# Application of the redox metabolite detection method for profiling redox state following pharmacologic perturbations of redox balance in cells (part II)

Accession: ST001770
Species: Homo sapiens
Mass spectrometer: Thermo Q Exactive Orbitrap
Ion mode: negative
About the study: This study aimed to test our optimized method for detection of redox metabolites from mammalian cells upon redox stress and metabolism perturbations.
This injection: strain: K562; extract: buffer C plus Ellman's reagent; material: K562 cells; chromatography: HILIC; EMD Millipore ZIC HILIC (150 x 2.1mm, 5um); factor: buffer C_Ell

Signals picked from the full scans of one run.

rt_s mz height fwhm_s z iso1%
346 129.019 4.0e6 15 - -
346 89.028 3.3e6 9 - -
348 89.024 4.4e8 13 - -
348 130.087 8.0e7 17 1 7
352 128.035 4.8e6 9 - -
363 89.024 7.7e7 11 1 3
365 111.009 1.3e6 13 - -
365 347.026 1.2e6 17 1 16
368 203.083 7.7e6 22 1 12
368 148.044 5.9e6 17 1 5
370 147.030 2.0e6 52 - -
374 233.031 1.2e6 28 - -
376 89.024 1.7e7 9 - -
376 254.016 9.9e6 17 1 7
376 236.005 2.0e6 18 1 8
385 128.035 7.0e8 9 1 6
385 320.063 1.4e7 8 1 16
385 302.052 1.1e7 6 1 11
385 173.009 6.1e6 13 1 8
385 257.078 5.8e6 4 1 11
385 142.999 5.4e6 11 1 5
385 279.060 4.8e6 7 1 9
385 651.092 3.4e6 7 1 29
385 129.032 2.5e6 9 - -
385 373.018 2.2e6 5 1 13
385 386.974 1.7e6 9 1 15
385 189.004 1.3e6 11 - -
386 364.991 1.6e8 8 1 15
387 274.000 2.3e7 7 1 12
387 153.997 6.7e6 11 1 5
387 230.011 6.7e6 7 1 12
387 128.031 4.1e6 9 - -
387 321.001 3.7e6 8 1 13
387 752.977 3.2e6 9 1 33
387 123.999 3.1e6 11 - -
387 241.021 2.6e6 7 1 16
387 730.993 2.3e6 9 1 33
387 150.017 2.0e6 11 - -
387 128.042 2.0e6 11 - -
387 165.997 1.9e6 9 - -
387 150.002 1.7e6 9 - -
387 197.031 1.6e6 9 - -
387 155.010 1.4e6 6 - -
387 167.005 1.3e6 11 - -
389 89.024 7.8e6 6 - -
389 239.060 1.4e6 8 1 7
391 236.005 1.8e6 10 1 6
392 254.016 7.0e6 10 1 7
393 146.046 1.1e7 13 1 6
398 189.041 2.8e6 11 1 8
400 124.992 1.3e6 11 - -
402 243.063 1.7e6 13 1 11
404 126.905 2.2e6 11 - -
404 146.046 1.4e6 13 - -
407 320.063 2.1e6 20 - -
407 302.052 1.5e6 20 - -
407 94.981 1.5e6 30 - -
411 75.009 1.2e6 9 - -
415 116.072 1.8e7 13 1 5
420 151.026 6.4e6 13 1 6
426 129.019 1.0e7 72 - -
428 333.019 2.8e6 16 1 15
435 114.056 3.2e7 13 1 6
437 89.025 3.4e6 24 - -
437 94.981 1.4e6 11 - -
437 121.030 1.3e6 37 - -
443 173.009 2.6e6 85 1 8
443 348.964 2.1e6 14 1 10
443 128.035 1.6e6 9 - -
446 180.067 2.7e7 13 1 9
446 261.062 2.4e6 15 1 11
446 151.061 2.3e6 15 1 6
446 383.123 1.9e6 12 1 20
446 142.999 1.4e6 17 - -
454 149.046 1.5e6 17 1 5
456 128.035 1.5e6 9 - -
465 135.030 1.4e6 13 - -
469 89.024 3.9e6 17 - -
469 71.014 2.1e6 15 - -
469 113.024 1.5e6 11 - -
469 128.035 1.4e6 9 - -
472 367.106 3.9e6 14 1 13
474 129.019 8.1e6 13 - -
474 179.056 1.9e6 17 1 6
474 190.036 1.8e6 33 1 9
474 136.033 1.3e6 9 - -
474 101.024 1.2e6 13 - -
476 89.024 4.3e6 13 - -
476 121.030 2.8e6 43 1 9
476 94.981 1.5e6 11 - -
478 165.020 6.8e6 41 1 9
478 323.080 1.9e6 12 1 12
480 287.052 3.3e6 17 1 12
481 327.057 4.4e6 14 1 11
489 167.021 1.0e7 13 1 5
489 355.052 2.7e6 23 1 12
489 331.054 2.2e6 9 1 11
489 335.050 1.7e6 8 1 9
489 359.049 1.6e6 9 1 11
492 485.020 2.0e6 9 1 15
492 353.090 1.3e6 12 1 16
493 163.025 2.8e7 17 1 5
493 103.004 6.9e6 17 1 3
493 245.043 1.6e6 11 1 9
495 181.072 1.6e7 13 1 7
495 325.095 2.2e6 11 1 12
495 307.048 1.8e6 10 1 10
497 279.053 2.7e6 9 1 12
498 135.030 4.1e7 13 1 5
498 656.974 3.3e6 16 1 26
498 184.961 1.8e6 13 1 6
499 634.992 1.2e7 13 1 25
500 316.991 1.2e8 14 1 11
500 197.987 9.4e7 17 1 7
500 153.997 1.4e7 15 1 9
500 185.969 3.8e6 15 1 6
500 229.959 2.2e6 13 1 8
500 96.970 1.7e6 6 - -
502 129.019 6.9e6 15 - -
502 106.996 3.9e6 15 1 7
502 636.987 2.3e6 13 1 27
502 320.998 1.5e6 13 1 7
503 507.003 1.3e6 17 1 19
504 270.946 2.8e6 13 - -
504 272.944 2.8e6 13 1 8
504 117.019 1.6e6 19 - -
506 142.999 1.0e7 9 - -
506 96.970 7.3e6 9 - -
506 338.973 2.0e6 21 1 16
506 189.004 1.6e6 24 - -
508 99.009 9.4e6 9 1 4
508 165.041 7.9e6 13 - -
508 111.009 5.4e6 11 - -
508 217.048 4.6e6 17 1 6
510 145.014 1.7e8 11 1 6
510 226.997 1.1e8 18 1 7
510 173.009 1.4e7 19 1 6
510 208.986 7.1e6 24 1 7
510 115.004 4.7e6 13 - -
510 87.009 3.9e6 15 - -
510 112.988 2.3e6 19 - -
510 85.030 2.3e6 45 - -
510 180.991 2.1e6 9 1 11
510 144.007 1.4e6 9 - -
510 258.982 1.2e6 6 1 9
513 89.024 5.0e6 17 - -
513 190.036 4.2e6 13 1 7
513 290.088 1.6e6 9 1 14
513 92.928 1.5e6 13 - -
513 275.054 1.2e6 11 1 17
515 96.970 8.8e6 11 - -
515 98.967 3.4e6 15 - -
517 215.033 2.3e8 11 1 7
517 99.009 8.2e6 11 - -
517 308.099 4.0e6 11 1 10
517 226.013 3.2e6 20 - -
517 228.009 1.3e6 19 - -
518 394.966 3.4e7 4 1 18
518 306.986 2.5e6 4 1 11
519 118.051 6.3e6 13 1 4
519 113.024 1.8e6 11 - -
520 367.106 3.6e6 27 1 14
521 88.040 4.3e6 6 - -
521 128.035 2.8e6 26 - -
522 292.073 4.5e6 11 1 8
523 242.080 3.4e6 11 1 7
525 154.062 9.0e6 24 1 6
527 318.096 3.9e6 10 1 10
528 88.040 2.0e7 9 1 4
528 130.062 1.6e7 13 1 4
528 89.024 6.4e6 13 - -
528 171.007 5.0e6 13 1 4
528 121.030 3.6e6 13 - -
528 387.166 2.3e6 7 1 11
528 141.980 1.2e6 6 - -
528 256.096 1.2e6 10 1 8
530 130.051 2.1e7 13 1 6
530 195.051 1.5e7 15 1 6
530 310.126 6.4e6 11 1 11
530 128.035 3.2e6 17 - -
530 310.115 1.7e6 11 1 14
532 165.041 2.6e7 15 1 6
533 353.090 2.8e6 12 1 14
534 71.014 5.3e6 19 - -
536 94.981 1.3e6 24 - -
538 139.985 5.2e7 15 1 2
538 295.043 3.9e6 14 1 11
538 206.031 2.4e6 47 - -
538 161.046 2.0e6 24 1 8
538 379.070 1.3e6 30 1 15
540 147.030 1.1e7 41 1 7
540 89.024 9.0e6 17 - -
540 113.024 6.1e6 24 1 5
540 179.056 5.3e6 21 1 8
540 168.043 4.1e6 13 1 5
540 101.024 4.0e6 30 1 4
540 472.064 2.6e6 11 1 18
540 111.009 2.1e6 21 - -
540 119.035 1.9e6 26 1 6
540 143.035 1.8e6 24 1 8
